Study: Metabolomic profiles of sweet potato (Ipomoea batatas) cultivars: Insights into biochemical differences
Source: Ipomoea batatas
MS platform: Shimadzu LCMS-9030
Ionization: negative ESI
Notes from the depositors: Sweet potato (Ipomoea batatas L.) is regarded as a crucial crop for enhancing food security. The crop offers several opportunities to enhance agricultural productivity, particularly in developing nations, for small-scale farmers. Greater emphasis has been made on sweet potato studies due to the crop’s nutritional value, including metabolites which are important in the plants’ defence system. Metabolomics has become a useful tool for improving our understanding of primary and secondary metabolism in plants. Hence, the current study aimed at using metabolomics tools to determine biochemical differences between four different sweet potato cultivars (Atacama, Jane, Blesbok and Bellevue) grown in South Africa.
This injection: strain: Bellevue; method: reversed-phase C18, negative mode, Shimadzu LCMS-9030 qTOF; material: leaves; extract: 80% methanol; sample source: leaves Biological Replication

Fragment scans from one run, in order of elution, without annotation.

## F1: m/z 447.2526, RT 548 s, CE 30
m/z:279.233 y:1.000

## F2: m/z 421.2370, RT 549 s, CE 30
m/z:185.022 y:1.000

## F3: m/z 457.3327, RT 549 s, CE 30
m/z:117.035 y:0.412 / m/z:313.256 y:0.189 / m/z:331.264 y:0.074 / m/z:367.309 y:0.057 / m/z:385.315 y:1.000 / m/z:457.334 y:0.406

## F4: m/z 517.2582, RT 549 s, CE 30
m/z:100.644 y:0.035 / m/z:167.011 y:0.118 / m/z:281.249 y:1.000 / m/z:349.274 y:0.157

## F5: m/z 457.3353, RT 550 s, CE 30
m/z:117.034 y:0.427 / m/z:161.022 y:0.079 / m/z:313.259 y:0.072 / m/z:331.271 y:0.087 / m/z:367.301 y:0.066 / m/z:385.315 y:1.000 / m/z:439.525 y:0.025 / m/z:457.331 y:0.337

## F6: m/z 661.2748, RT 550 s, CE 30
m/z:152.995 y:1.000 / m/z:171.006 y:0.766 / m/z:255.232 y:0.523 / m/z:433.236 y:0.832 / m/z:661.280 y:0.199

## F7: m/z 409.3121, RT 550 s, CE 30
m/z:335.243 y:0.064 / m/z:409.313 y:1.000

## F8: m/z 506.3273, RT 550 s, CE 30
m/z:152.995 y:0.308 / m/z:171.006 y:0.511 / m/z:506.326 y:1.000

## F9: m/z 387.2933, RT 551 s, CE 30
m/z:145.030 y:0.496 / m/z:387.292 y:1.000

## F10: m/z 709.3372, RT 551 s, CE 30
m/z:185.023 y:0.033 / m/z:193.051 y:0.167 / m/z:277.220 y:0.066 / m/z:278.222 y:0.061 / m/z:279.233 y:1.000 / m/z:280.238 y:0.044 / m/z:347.262 y:0.072 / m/z:349.276 y:0.377 /
m/z:515.282 y:0.051 / m/z:517.294 y:0.215 / m/z:541.324 y:0.032

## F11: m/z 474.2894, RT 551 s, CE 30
m/z:474.288 y:1.000

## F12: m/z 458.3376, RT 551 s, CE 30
m/z:117.034 y:0.372 / m/z:118.037 y:0.250 / m/z:385.317 y:0.185 / m/z:386.318 y:0.534 / m/z:386.951 y:0.061 / m/z:458.336 y:1.000

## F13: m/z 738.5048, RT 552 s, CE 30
m/z:279.231 y:1.000 / m/z:738.507 y:0.667

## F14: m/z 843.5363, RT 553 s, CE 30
m/z:130.942 y:0.079 / m/z:499.962 y:0.037 / m/z:843.534 y:1.000

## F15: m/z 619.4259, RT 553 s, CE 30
m/z:370.862 y:1.000

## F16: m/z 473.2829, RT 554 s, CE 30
m/z:473.199 y:0.029 / m/z:473.284 y:1.000 / m/z:473.431 y:0.022

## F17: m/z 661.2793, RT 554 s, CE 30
m/z:152.996 y:0.754 / m/z:171.005 y:1.000 / m/z:255.233 y:0.692 / m/z:305.975 y:0.093 / m/z:661.283 y:0.297

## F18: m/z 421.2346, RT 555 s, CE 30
m/z:185.021 y:1.000

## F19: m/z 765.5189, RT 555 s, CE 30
m/z:255.236 y:0.145 / m/z:765.522 y:1.000

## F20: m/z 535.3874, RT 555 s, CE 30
m/z:489.378 y:1.000

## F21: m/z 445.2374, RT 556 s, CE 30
m/z:277.219 y:1.000

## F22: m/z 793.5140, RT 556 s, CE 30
m/z:338.540 y:0.047 / m/z:793.518 y:1.000

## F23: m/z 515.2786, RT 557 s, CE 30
m/z:173.045 y:0.122 / m/z:191.057 y:0.136 / m/z:279.234 y:0.115 / m/z:347.260 y:1.000

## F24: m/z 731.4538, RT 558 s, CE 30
m/z:255.232 y:0.419 / m/z:293.177 y:0.435 / m/z:325.202 y:1.000 / m/z:423.254 y:0.194 / m/z:731.451 y:0.392

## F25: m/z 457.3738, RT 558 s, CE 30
m/z:117.034 y:0.356 / m/z:295.248 y:0.042 / m/z:313.257 y:0.153 / m/z:385.316 y:1.000 / m/z:457.372 y:0.326

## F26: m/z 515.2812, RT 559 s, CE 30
m/z:173.040 y:0.044 / m/z:179.036 y:0.102 / m/z:191.056 y:0.099 / m/z:279.233 y:0.058 / m/z:279.241 y:0.070 / m/z:347.259 y:1.000

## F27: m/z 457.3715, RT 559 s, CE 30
m/z:117.035 y:0.349 / m/z:135.047 y:0.059 / m/z:295.247 y:0.085 / m/z:313.256 y:0.148 / m/z:367.307 y:0.111 / m/z:385.316 y:1.000 / m/z:457.374 y:0.303

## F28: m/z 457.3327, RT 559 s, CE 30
m/z:117.034 y:0.490 / m/z:135.046 y:0.037 / m/z:161.024 y:0.086 / m/z:313.258 y:0.215 / m/z:367.303 y:0.114 / m/z:385.314 y:1.000 / m/z:386.096 y:0.051 / m/z:457.332 y:0.503

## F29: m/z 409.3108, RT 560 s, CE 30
m/z:335.238 y:0.091 / m/z:409.313 y:1.000

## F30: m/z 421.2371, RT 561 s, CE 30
m/z:413.669 y:1.000

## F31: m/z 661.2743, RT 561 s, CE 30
m/z:152.996 y:1.000 / m/z:171.006 y:0.908 / m/z:255.234 y:0.603 / m/z:433.235 y:0.271 / m/z:661.280 y:0.331

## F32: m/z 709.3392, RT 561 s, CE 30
m/z:193.050 y:0.115 / m/z:277.218 y:0.074 / m/z:278.221 y:0.086 / m/z:279.233 y:1.000 / m/z:280.235 y:0.057 / m/z:281.244 y:0.082 / m/z:349.274 y:0.218 / m/z:515.279 y:0.084 /
m/z:517.300 y:0.172 / m/z:675.777 y:0.022

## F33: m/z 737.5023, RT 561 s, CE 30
m/z:277.216 y:0.348 / m/z:278.222 y:0.331 / m/z:279.234 y:0.344 / m/z:280.234 y:0.309 / m/z:394.457 y:0.099 / m/z:737.497 y:1.000

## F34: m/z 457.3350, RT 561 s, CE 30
m/z:117.034 y:0.184 / m/z:161.023 y:0.058 / m/z:295.250 y:0.055 / m/z:313.258 y:0.136 / m/z:367.304 y:0.105 / m/z:385.315 y:1.000 / m/z:457.331 y:0.264

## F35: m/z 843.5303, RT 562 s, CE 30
m/z:120.551 y:0.063 / m/z:180.582 y:0.055 / m/z:843.533 y:1.000

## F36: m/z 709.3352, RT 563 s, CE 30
m/z:167.010 y:0.052 / m/z:193.052 y:0.076 / m/z:277.214 y:0.102 / m/z:279.233 y:1.000 / m/z:280.236 y:0.077 / m/z:349.274 y:0.223 / m/z:515.280 y:0.048 / m/z:517.296 y:0.118

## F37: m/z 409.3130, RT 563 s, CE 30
m/z:314.041 y:0.060 / m/z:409.312 y:1.000

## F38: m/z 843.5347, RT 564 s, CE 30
m/z:843.532 y:1.000

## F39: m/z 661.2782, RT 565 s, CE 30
m/z:152.995 y:1.000 / m/z:171.005 y:0.821 / m/z:255.232 y:0.658 / m/z:318.283 y:0.105 / m/z:433.238 y:0.462 / m/z:661.277 y:0.352

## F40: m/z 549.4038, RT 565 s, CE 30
m/z:549.534 y:1.000

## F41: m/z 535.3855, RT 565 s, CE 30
m/z:489.380 y:1.000

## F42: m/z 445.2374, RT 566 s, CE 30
m/z:277.218 y:1.000

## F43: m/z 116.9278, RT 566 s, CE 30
m/z:100.925 y:1.000

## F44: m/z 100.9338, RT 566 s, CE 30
m/z:100.752 y:1.000

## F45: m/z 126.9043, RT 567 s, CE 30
m/z:126.904 y:1.000

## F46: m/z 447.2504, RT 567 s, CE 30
m/z:279.233 y:1.000

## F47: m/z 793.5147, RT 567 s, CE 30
m/z:211.734 y:0.069 / m/z:319.213 y:0.082 / m/z:793.518 y:1.000

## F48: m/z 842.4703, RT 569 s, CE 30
m/z:100.931 y:0.250 / m/z:130.944 y:1.000

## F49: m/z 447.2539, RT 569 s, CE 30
m/z:279.234 y:1.000

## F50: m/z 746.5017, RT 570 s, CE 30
m/z:530.453 y:0.121 / m/z:710.517 y:1.000

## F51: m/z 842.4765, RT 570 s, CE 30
m/z:100.933 y:0.202 / m/z:121.504 y:0.071 / m/z:130.944 y:1.000

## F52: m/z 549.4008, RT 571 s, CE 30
m/z:517.349 y:1.000

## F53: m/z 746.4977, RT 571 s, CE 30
m/z:710.524 y:1.000 / m/z:746.505 y:0.353

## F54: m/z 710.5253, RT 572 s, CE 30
m/z:279.232 y:0.798 / m/z:280.237 y:1.000 / m/z:420.421 y:0.087

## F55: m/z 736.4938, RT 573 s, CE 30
m/z:152.994 y:0.180 / m/z:196.827 y:0.057 / m/z:277.218 y:0.819 / m/z:279.233 y:1.000 / m/z:281.249 y:0.233 / m/z:736.497 y:0.660

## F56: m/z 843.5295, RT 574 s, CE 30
m/z:100.933 y:0.100 / m/z:130.944 y:0.167 / m/z:202.337 y:0.033 / m/z:843.533 y:1.000

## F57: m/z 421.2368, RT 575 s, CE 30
m/z:185.023 y:1.000

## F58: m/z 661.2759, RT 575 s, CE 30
m/z:152.995 y:1.000 / m/z:171.006 y:0.876 / m/z:255.235 y:0.604 / m/z:433.240 y:0.243 / m/z:661.279 y:0.321

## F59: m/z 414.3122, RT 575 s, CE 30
m/z:146.032 y:0.134 / m/z:414.309 y:1.000

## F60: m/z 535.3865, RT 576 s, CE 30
m/z:489.382 y:1.000
